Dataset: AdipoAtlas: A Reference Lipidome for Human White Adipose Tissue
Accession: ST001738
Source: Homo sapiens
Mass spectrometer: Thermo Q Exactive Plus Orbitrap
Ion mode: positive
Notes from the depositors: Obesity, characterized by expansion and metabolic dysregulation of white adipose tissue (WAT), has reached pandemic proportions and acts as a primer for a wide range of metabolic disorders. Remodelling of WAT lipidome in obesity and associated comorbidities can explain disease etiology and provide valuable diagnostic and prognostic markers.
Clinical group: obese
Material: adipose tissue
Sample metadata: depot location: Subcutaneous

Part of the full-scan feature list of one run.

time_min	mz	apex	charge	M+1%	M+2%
19.06	833.650	9.9e6	1	50	15
19.11	158.027	1.6e7	-	-	-
19.17	759.637	3.1e7	1	48	12
19.17	781.619	6.4e6	1	50	15
19.21	158.027	1.6e7	-	-	-
19.22	788.616	7.9e7	1	49	-
19.28	785.653	2.3e7	1	49	12
19.28	762.600	1.2e7	1	46	13
19.28	790.622	1.0e7	-	-	-
19.29	158.027	1.7e7	-	-	-
19.29	216.085	1.1e7	-	-	-
19.31	807.634	6.0e6	1	50	13
19.32	810.598	9.7e6	-	-	-
19.59	617.511	4.6e7	1	41	9
19.59	646.537	2.2e7	1	37	9
19.59	643.527	2.2e7	1	44	13
19.59	606.544	2.1e7	1	36	8
19.60	577.519	7.1e7	1	40	8
19.60	638.572	6.3e7	1	43	-
19.60	603.534	2.1e7	1	38	13
19.60	551.503	1.4e7	-	-	-
19.61	100.076	6.0e6	-	-	-
19.64	641.581	6.5e7	1	40	-
19.64	640.578	7.8e6	-	-	-
19.65	612.556	1.4e8	1	41	9
19.65	339.289	1.5e7	1	23	-
19.65	586.540	1.4e7	1	39	8
19.65	313.273	1.4e7	1	21	3
19.65	342.299	6.2e6	1	20	-
19.67	216.085	1.0e7	-	-	-
19.68	214.090	2.4e8	-	-	-
19.68	158.027	1.7e7	-	-	-
19.73	578.587	9.7e6	1	41	8
19.73	591.496	6.5e6	1	39	7
19.87	144.982	7.7e6	-	-	-
19.89	799.668	7.7e6	1	55	13
19.94	158.027	1.5e7	-	-	-
19.95	668.595	8.4e6	1	47	11
19.98	214.090	2.3e8	-	-	-
20.08	158.027	1.7e7	-	-	-
20.11	813.684	6.4e7	1	54	15
20.11	835.666	1.9e7	1	53	14
20.24	158.027	1.7e7	-	-	-
20.38	787.668	5.9e7	1	49	12
20.38	809.650	1.5e7	1	49	13
20.38	100.076	7.3e6	-	-	-
20.44	158.027	1.7e7	1	7	-
20.45	214.090	2.5e8	-	-	-
20.49	158.027	1.5e7	-	-	-
20.62	158.027	1.7e7	-	-	-
20.71	645.543	9.1e6	1	40	10
20.72	144.982	7.3e6	-	-	-
20.73	158.027	1.8e7	-	-	-
20.82	606.618	7.2e6	1	40	10
20.84	100.076	7.2e6	-	-	-
20.86	214.090	2.5e8	-	-	-
20.91	670.611	7.0e6	-	-	-
20.93	214.090	2.7e8	-	-	-
20.93	158.027	1.8e7	-	-	-
20.96	801.684	1.3e7	1	49	13
21.07	158.027	1.8e7	-	-	-
21.10	100.076	7.3e6	-	-	-
21.13	144.982	7.4e6	-	-	-
21.16	214.090	2.6e8	-	-	-
21.16	216.085	1.3e7	-	-	-
21.16	141.000	6.1e6	-	-	-
21.17	100.076	6.7e6	-	-	-
21.18	670.610	6.4e6	-	-	-
21.21	158.027	1.9e7	-	-	-
21.29	144.982	7.0e6	-	-	-
21.44	816.703	1.2e7	-	-	-
21.44	837.681	7.2e6	1	53	-
21.46	815.699	2.3e7	-	-	-
21.53	158.027	1.7e7	-	-	-
21.69	158.027	1.8e7	1	6	-
21.71	214.090	2.6e8	-	-	-
21.71	141.000	5.9e6	-	-	-
21.73	100.076	7.4e6	-	-	-
21.81	144.982	6.7e6	-	-	-
21.83	158.027	1.7e7	-	-	-
21.96	216.085	1.2e7	-	-	-
21.99	158.027	1.9e7	1	6	1
21.99	216.085	1.1e7	-	-	-
22.01	100.076	6.8e6	-	-	-
22.10	214.090	2.6e8	-	-	-
22.13	214.090	2.6e8	-	-	-
22.13	158.027	1.8e7	-	-	-
22.17	216.085	1.2e7	-	-	-
22.18	141.000	6.1e6	-	-	-
22.24	158.027	1.8e7	-	-	-
22.35	214.090	2.7e8	-	-	-
22.35	158.027	2.0e7	-	-	-
22.40	686.642	7.0e6	1	48	10
22.42	158.027	1.8e7	-	-	-
22.50	158.027	2.0e7	1	6	-
22.50	141.000	5.9e6	-	-	-
22.56	158.027	1.9e7	-	-	-
22.62	158.027	1.9e7	-	-	-
22.68	198.185	1.4e7	-	-	-
22.72	141.000	6.1e6	-	-	-
22.79	158.027	1.8e7	1	7	-
22.86	214.090	2.8e8	-	-	-
22.87	141.000	6.0e6	-	-	-
22.89	100.076	8.3e6	-	-	-
22.94	158.027	1.9e7	-	-	-
22.94	141.000	5.8e6	-	-	-
23.04	158.027	2.0e7	-	-	-
23.05	216.085	1.3e7	-	-	-
23.05	141.000	6.0e6	-	-	-
23.05	766.691	1.0e7	1	48	13
23.11	158.027	2.0e7	-	-	-
23.12	158.027	1.6e7	-	-	-
23.15	818.722	2.2e7	1	55	15
23.15	792.707	1.6e7	1	50	14
23.15	823.678	9.6e6	1	54	14
23.15	797.662	6.0e6	1	55	15
23.24	141.000	6.0e6	-	-	-
23.30	844.738	1.2e7	1	55	15
23.30	849.693	6.0e6	-	-	-
23.30	870.754	1.1e7	1	59	-
23.30	896.770	6.9e6	1	60	-
23.41	158.027	2.0e7	1	7	-
23.41	141.000	5.9e6	-	-	-
23.52	158.027	2.0e7	1	6	-
23.52	141.000	6.3e6	-	-	-
23.56	825.693	8.2e6	1	59	19
23.57	922.785	5.8e6	1	68	19
23.62	820.738	6.4e7	1	58	16
23.62	794.722	3.6e7	1	56	17
23.65	768.707	7.5e6	1	55	15
23.66	846.754	8.2e7	1	58	18
23.66	851.709	9.9e6	1	55	-
23.72	141.000	5.9e6	-	-	-
23.74	216.085	1.2e7	-	-	-
23.75	872.769	6.9e7	1	61	19
23.75	898.785	3.0e7	1	64	19
23.77	158.027	1.9e7	-	-	-
23.80	877.725	1.2e7	1	63	19
23.84	834.754	6.8e6	1	52	17
23.84	922.785	6.4e6	1	66	-
23.86	141.000	6.0e6	-	-	-
23.90	860.769	6.6e6	1	60	18
23.92	158.027	2.1e7	-	-	-
23.92	216.085	1.3e7	1	13	-
23.92	141.000	6.3e6	-	-	-
24.03	924.800	1.1e7	1	61	21
24.09	853.724	1.0e7	1	57	17
24.12	141.000	6.0e6	-	-	-
24.14	848.769	1.6e8	1	59	18
24.15	822.754	7.8e7	1	56	16
24.15	900.800	7.5e7	1	62	20
24.17	216.085	1.2e7	-	-	-
24.20	874.785	2.1e8	1	61	19
24.21	216.085	1.2e7	-	-	-
24.23	796.738	1.2e7	1	56	16
24.24	879.740	1.7e7	1	59	19
24.43	862.785	9.8e6	1	60	-
24.46	158.027	2.1e7	1	6	-
24.47	141.000	6.0e6	-	-	-
24.54	158.027	2.1e7	1	7	5
24.56	216.085	1.3e7	-	-	-
24.56	141.000	6.1e6	-	-	-
24.60	907.772	9.7e6	1	64	22
24.64	902.816	8.6e7	1	63	21
24.64	905.826	1.9e7	1	50	15
24.64	100.076	7.4e6	-	-	-
24.65	141.000	6.0e6	-	-	-
24.69	158.027	1.9e7	-	-	-
24.71	882.759	8.7e6	-	-	-
24.72	876.801	2.4e8	1	60	19
24.77	141.000	5.9e6	-	-	-
24.77	158.027	1.8e7	-	-	-
24.79	850.785	7.6e7	1	58	18
24.79	881.756	1.3e7	-	-	-
24.86	824.770	8.9e6	1	56	19
24.87	855.740	6.2e6	1	55	17
24.92	141.000	6.6e6	-	-	-
24.93	214.090	2.9e8	1	11	5
24.93	158.027	2.1e7	-	-	-
25.03	158.027	1.9e7	-	-	-
25.06	158.027	2.1e7	-	-	-
25.06	141.000	6.1e6	-	-	-
25.20	214.090	2.8e8	-	-	-
25.20	158.027	2.1e7	1	7	5
25.20	141.000	6.3e6	-	-	-
25.25	158.027	1.9e7	1	6	-
25.26	100.076	7.3e6	-	-	-
25.28	158.027	2.0e7	1	7	-
25.35	158.027	1.9e7	-	-	-
25.35	141.000	6.0e6	-	-	-
25.40	909.787	7.3e6	1	64	23
25.41	904.832	1.6e7	1	67	-
25.44	214.090	2.9e8	-	-	-
25.44	216.085	1.3e7	-	-	-
25.44	141.000	6.4e6	-	-	-
25.54	878.817	1.3e7	1	55	19
25.64	214.090	2.8e8	-	-	-
25.73	158.027	2.1e7	-	-	-
25.78	141.000	6.1e6	-	-	-
25.86	141.000	6.0e6	-	-	-
